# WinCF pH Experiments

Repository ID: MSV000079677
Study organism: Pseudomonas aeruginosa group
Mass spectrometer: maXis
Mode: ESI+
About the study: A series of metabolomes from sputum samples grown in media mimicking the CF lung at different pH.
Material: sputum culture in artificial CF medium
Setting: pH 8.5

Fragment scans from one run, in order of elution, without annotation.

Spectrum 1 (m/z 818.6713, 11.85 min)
184.073|100 / 264.268|43 / 638.609|30 / 656.622|26 / 494.569|23 / 657.614|21 / 816.817|17 / 639.611|16 / 815.818|15 / 616.612|14 / 635.618|12 / 634.620|12 / 266.254|11 / 658.638|11 / 617.616|11 / 814.817|11 / 522.602|11 / 620.577|11 / 466.538|10 / 263.874|10 / 636.612|10 / 620.612|9 / 105.040|9 / 253.280|9 / 185.080|9 / 815.902|9 / 151.154|8 / 300.306|8 / 367.320|8 / 798.678|8 / 204.155|8 / 259.725|8 / 86.094|8 / 269.053|8 / 234.138|7 / 281.056|7

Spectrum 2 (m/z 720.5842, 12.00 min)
184.074|100 / 577.518|33 / 718.822|28 / 452.482|17 / 483.528|13 / 575.496|12 / 466.535|12 / 578.531|12 / 579.527|11 / 108.095|11 / 522.603|11 / 605.548|10 / 494.571|10 / 293.143|10 / 702.742|10 / 716.815|9 / 132.098|9 / 98.983|9 / 717.563|9 / 287.237|8 / 716.774|8 / 576.505|8 / 467.552|8 / 376.304|8 / 115.072|8 / 165.114|8 / 551.512|8 / 137.130|7 / 423.382|7 / 688.607|7 / 206.930|7 / 231.121|7 / 301.247|7 / 124.999|7 / 267.106|7 / 174.159|7

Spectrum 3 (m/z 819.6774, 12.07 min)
184.073|100 / 635.617|29 / 264.269|27 / 657.615|27 / 617.603|25 / 638.608|25 / 639.612|25 / 265.268|23 / 620.603|22 / 656.619|22 / 636.617|19 / 252.266|19 / 284.280|18 / 618.610|17 / 605.599|17 / 282.277|15 / 301.293|15 / 185.076|14 / 658.627|13 / 247.235|12 / 523.592|11 / 815.817|11 / 640.605|11 / 466.533|11 / 482.522|10 / 522.604|9 / 762.598|9 / 494.524|9 / 494.560|9 / 815.700|9 / 95.082|9 / 495.542|9 / 799.683|9 / 120.967|8 / 606.612|8 / 101.072|8

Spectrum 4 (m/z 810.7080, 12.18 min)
264.304|100 / 184.098|57 / 616.686|51 / 604.688|42 / 634.700|42 / 147.001|27 / 796.778|22 / 626.607|17 / 810.713|17 / 370.416|14 / 807.677|14 / 751.616|14 / 808.687|14 / 617.684|11 / 252.304|10 / 625.603|10 / 522.669|9 / 750.608|9 / 752.646|9 / 749.615|8 / 160.860|8 / 211.234|8 / 474.791|8 / 266.323|8 / 250.292|7 / 617.776|7 / 680.394|7 / 352.404|7 / 537.878|7 / 137.153|7 / 97.089|7 / 246.768|7 / 124.927|7 / 627.612|7 / 797.785|6 / 523.629|6

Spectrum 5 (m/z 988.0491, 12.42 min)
508.540|100 / 480.511|100 / 494.530|82 / 494.555|62 / 509.545|51 / 481.515|46 / 482.523|40 / 495.536|37 / 510.549|19 / 483.529|17 / 648.618|12 / 466.531|11 / 132.101|11 / 522.590|11 / 985.833|10 / 442.119|10 / 496.557|10 / 641.499|10 / 985.684|10 / 628.616|9 / 511.557|9 / 494.929|8 / 184.076|8 / 524.600|8 / 523.565|8 / 468.499|7 / 86.099|7 / 493.971|7 / 506.518|7 / 206.132|7 / 966.545|7 / 373.654|6 / 395.193|6 / 629.743|6 / 498.284|6 / 983.836|6

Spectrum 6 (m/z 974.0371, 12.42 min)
494.528|100 / 480.511|49 / 495.532|31 / 481.513|26 / 482.523|20 / 495.560|19 / 466.529|8 / 522.600|8 / 496.570|7 / 483.531|5 / 523.601|5 / 496.538|5 / 634.613|5 / 454.492|5 / 118.086|4 / 495.121|4 / 957.750|4

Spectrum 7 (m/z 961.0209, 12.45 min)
480.514|100 / 481.515|32 / 482.524|28 / 483.530|9 / 466.532|8 / 101.070|5 / 467.536|5 / 494.557|5 / 481.586|5 / 455.502|4

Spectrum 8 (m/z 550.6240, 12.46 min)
550.626|100 / 508.542|42 / 282.312|28 / 509.543|22 / 532.557|15 / 492.549|13 / 494.530|12 / 534.552|12 / 508.380|12 / 464.515|10 / 128.102|10 / 239.228|9 / 264.261|9 / 266.286|8 / 97.098|8 / 205.083|8 / 270.310|8 / 510.546|8 / 167.075|8 / 218.079|8 / 298.343|8 / 397.115|8 / 226.250|8 / 255.117|8 / 124.084|7 / 535.547|7 / 267.263|7 / 311.130|7 / 481.512|7 / 548.824|7 / 520.812|7 / 179.178|7 / 193.193|7 / 548.571|7 / 368.900|6 / 268.291|6

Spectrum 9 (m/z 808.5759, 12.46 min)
184.070|100 / 146.979|39 / 806.560|18 / 808.580|16 / 494.556|14 / 751.507|12 / 522.601|12 / 625.505|11 / 642.500|11 / 616.603|11 / 152.081|10 / 494.521|10 / 752.519|10 / 674.597|10 / 482.518|9 / 643.520|9 / 749.508|9 / 108.090|9 / 804.596|8 / 124.086|8 / 241.067|8 / 435.921|8 / 133.163|8 / 806.846|8 / 247.160|8 / 279.160|8 / 675.595|8 / 604.529|8 / 282.278|7 / 264.265|7 / 628.535|7 / 690.722|7 / 331.256|7 / 363.131|7 / 721.392|7 / 283.294|7

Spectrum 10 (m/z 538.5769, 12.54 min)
494.525|100 / 536.614|74 / 264.268|63 / 536.577|48 / 282.314|44 / 495.534|36 / 265.269|34 / 480.515|29 / 139.111|25 / 284.294|23 / 268.301|22 / 536.322|19 / 282.277|18 / 254.286|18 / 286.313|18 / 492.552|18 / 535.566|17 / 240.271|17 / 521.576|16 / 535.321|16 / 520.580|15 / 284.330|13 / 282.874|13 / 536.487|13 / 135.124|13 / 306.260|12 / 249.260|12 / 255.286|12 / 287.315|12 / 280.286|11 / 436.480|11 / 242.252|11 / 298.298|11 / 402.280|11 / 483.944|11 / 496.527|11

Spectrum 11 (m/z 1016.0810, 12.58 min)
508.545|100 / 509.549|36 / 522.594|16 / 510.553|8 / 523.594|6 / 511.565|5 / 494.532|5 / 127.067|4

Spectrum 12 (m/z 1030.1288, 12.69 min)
522.594|100 / 523.603|37 / 508.542|26 / 480.512|16 / 524.597|13 / 494.571|11 / 524.241|11 / 525.615|11 / 266.311|9 / 525.589|8 / 339.284|8 / 378.266|8 / 123.115|8 / 125.081|8 / 130.154|8 / 528.735|8 / 690.570|8 / 511.580|7 / 780.511|7 / 316.153|7 / 132.098|7 / 482.531|7 / 520.993|7 / 153.098|7 / 406.249|7 / 147.117|7 / 250.990|7 / 466.541|7 / 646.614|7 / 311.322|6 / 524.568|6 / 227.194|6 / 305.134|6 / 407.103|6 / 509.538|6 / 523.520|6

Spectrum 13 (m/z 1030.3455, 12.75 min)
522.709|100 / 523.714|56 / 509.655|21 / 508.654|11 / 184.155|8 / 143.113|7 / 896.920|7 / 351.314|7 / 796.150|7 / 524.656|6 / 835.665|6 / 907.973|6 / 553.724|6 / 625.641|6 / 837.815|6 / 895.916|6 / 526.422|6 / 578.743|6 / 581.784|6 / 602.722|6 / 794.776|5 / 603.670|5 / 213.158|5 / 605.659|5 / 851.868|5 / 166.116|5 / 401.158|5 / 756.710|5 / 862.823|5 / 274.330|5 / 377.345|5 / 615.632|5 / 1028.167|5 / 132.128|5 / 410.909|5 / 434.403|5

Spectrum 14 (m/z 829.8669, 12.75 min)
184.112|100 / 811.862|18 / 522.716|17 / 630.752|16 / 508.678|15 / 264.323|14 / 648.775|11 / 551.626|11 / 494.674|11 / 689.788|10 / 215.159|10 / 690.788|9 / 247.297|8 / 649.779|8 / 829.870|8 / 631.758|8 / 111.138|8 / 188.170|8 / 463.395|8 / 184.155|7 / 545.572|7 / 354.440|7 / 509.653|7 / 384.453|7 / 121.093|7 / 649.663|7 / 691.939|7 / 367.219|7 / 615.509|7 / 151.179|7 / 554.492|7 / 604.847|7 / 166.146|7 / 320.960|7 / 306.315|6 / 810.851|6

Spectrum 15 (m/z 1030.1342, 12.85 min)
522.599|100 / 523.604|53 / 508.552|27 / 524.575|11 / 494.574|7 / 520.584|7 / 523.662|7 / 233.076|6 / 453.909|6 / 124.085|6 / 467.549|6 / 531.525|5 / 210.000|5 / 553.617|5 / 113.091|5 / 280.271|5 / 519.549|5 / 521.418|5 / 359.259|5 / 521.565|5 / 509.550|5 / 526.692|5 / 596.431|5 / 434.280|5 / 551.512|5 / 175.038|5 / 117.090|4 / 414.280|4 / 881.752|4 / 367.109|4 / 495.583|4 / 551.591|4 / 183.035|4 / 674.610|4

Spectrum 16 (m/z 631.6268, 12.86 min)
124.087|100 / 262.253|34 / 125.081|21 / 264.271|19 / 123.090|16 / 147.053|15 / 374.327|14 / 616.571|14 / 351.212|13 / 628.638|13 / 629.601|13 / 587.580|13 / 119.086|12 / 247.201|12 / 301.145|12 / 516.531|12 / 252.265|12 / 361.320|12 / 362.178|12 / 375.304|12 / 350.300|11 / 447.280|11 / 307.111|11 / 508.553|11 / 515.533|11 / 598.360|11 / 628.588|11 / 463.321|11 / 585.587|10 / 588.385|10 / 265.270|10 / 292.165|10 / 588.544|10 / 629.403|10 / 279.273|10 / 282.234|10

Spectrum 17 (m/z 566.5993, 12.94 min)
564.518|100 / 283.317|88 / 564.609|67 / 282.317|60 / 508.546|55 / 520.581|54 / 283.276|47 / 510.554|46 / 264.266|40 / 520.004|34 / 509.549|32 / 122.100|30 / 328.339|30 / 559.295|30 / 253.094|28 / 495.518|26 / 282.281|26 / 230.140|25 / 265.271|25 / 339.156|25 / 317.327|24 / 254.285|23 / 226.251|23 / 532.494|23 / 187.093|22 / 310.313|22 / 327.204|22 / 197.211|22 / 257.251|22 / 331.233|22 / 132.100|22 / 317.299|22 / 395.191|22 / 200.192|21 / 227.263|21 / 299.301|21

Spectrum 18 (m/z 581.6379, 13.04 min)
254.287|100 / 282.317|51 / 579.537|32 / 579.351|31 / 125.135|27 / 579.452|26 / 125.093|25 / 215.914|25 / 165.109|24 / 101.069|24 / 298.308|23 / 384.454|23 / 89.065|22 / 124.087|22 / 579.708|22 / 324.367|21 / 296.708|21 / 493.567|21 / 95.084|20 / 311.303|20 / 495.572|20 / 572.946|20 / 167.182|19 / 214.258|19 / 431.359|19 / 492.542|19 / 487.367|19 / 563.541|19 / 265.184|18 / 313.286|18 / 401.245|18 / 268.304|18 / 270.320|18 / 249.252|18 / 466.530|18 / 533.367|18

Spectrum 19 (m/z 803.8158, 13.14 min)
184.109|100 / 185.111|22 / 264.316|18 / 494.663|15 / 661.732|10 / 293.268|9 / 747.635|9 / 522.693|9 / 602.700|8 / 147.011|8 / 265.321|7 / 124.104|7 / 521.677|6 / 621.717|6 / 495.656|6 / 523.701|6 / 623.625|5 / 604.727|5 / 803.812|5 / 662.758|5 / 484.255|5 / 252.312|5 / 163.990|5 / 101.088|5 / 99.004|5 / 144.139|5 / 181.154|4 / 212.162|4 / 294.306|4 / 293.230|4 / 207.147|4 / 247.159|4 / 785.867|4 / 291.241|4 / 125.151|4 / 133.116|4

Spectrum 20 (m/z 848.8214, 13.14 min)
184.109|100 / 684.787|28 / 185.110|19 / 848.822|17 / 666.770|16 / 575.621|15 / 792.732|14 / 685.784|14 / 661.747|14 / 707.749|12 / 283.074|11 / 253.216|11 / 496.664|10 / 723.638|10 / 782.723|10 / 788.767|10 / 667.767|10 / 845.892|10 / 578.642|10 / 523.693|9 / 649.737|9 / 184.025|9 / 282.338|9 / 164.040|9 / 467.670|9 / 333.326|9 / 789.781|9 / 619.648|8 / 375.455|8 / 566.670|8 / 246.279|8 / 268.055|8 / 340.320|8 / 595.726|8 / 120.863|8 / 331.195|8

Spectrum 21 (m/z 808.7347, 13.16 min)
184.108|100 / 147.010|23 / 808.740|18 / 551.605|14 / 185.112|13 / 301.197|13 / 86.110|13 / 749.645|12 / 264.323|11 / 522.697|10 / 626.640|9 / 628.648|9 / 627.646|9 / 605.665|8 / 751.670|8 / 806.707|7 / 83.106|7 / 625.633|6 / 604.659|6 / 605.716|6 / 750.654|6 / 524.705|6 / 527.414|5 / 115.963|5 / 468.347|5 / 603.104|5 / 603.644|5 / 186.113|5 / 478.271|5 / 632.770|5 / 97.119|5 / 623.615|5 / 125.020|5 / 674.650|5 / 309.255|5 / 671.756|5

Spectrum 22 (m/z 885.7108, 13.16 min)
283.074|100 / 184.107|35 / 604.652|28 / 885.707|28 / 605.669|27 / 606.674|21 / 881.669|19 / 284.084|18 / 883.696|18 / 603.642|17 / 287.045|16 / 589.593|14 / 881.947|14 / 882.919|12 / 267.319|12 / 494.658|12 / 627.652|12 / 375.391|11 / 379.273|9 / 579.636|9 / 286.083|9 / 283.145|9 / 784.709|9 / 883.928|9 / 882.693|9 / 267.166|8 / 208.083|8 / 317.104|8 / 392.228|8 / 226.994|7 / 576.603|7 / 143.107|7 / 355.664|7 / 481.882|7 / 627.752|7 / 378.360|7

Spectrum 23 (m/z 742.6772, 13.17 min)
605.661|100 / 603.651|93 / 184.108|78 / 195.035|39 / 120.991|31 / 604.655|25 / 147.008|25 / 494.666|25 / 164.041|23 / 124.107|20 / 306.333|20 / 740.724|19 / 680.617|19 / 185.113|18 / 740.661|18 / 577.623|17 / 146.030|15 / 544.947|15 / 95.102|15 / 99.100|15 / 232.159|15 / 549.580|15 / 681.621|15 / 559.573|14 / 685.652|14 / 235.205|14 / 323.351|14 / 590.680|14 / 601.629|14 / 683.622|14 / 521.658|14 / 600.604|13 / 133.109|13 / 482.423|13 / 695.583|13 / 166.810|13
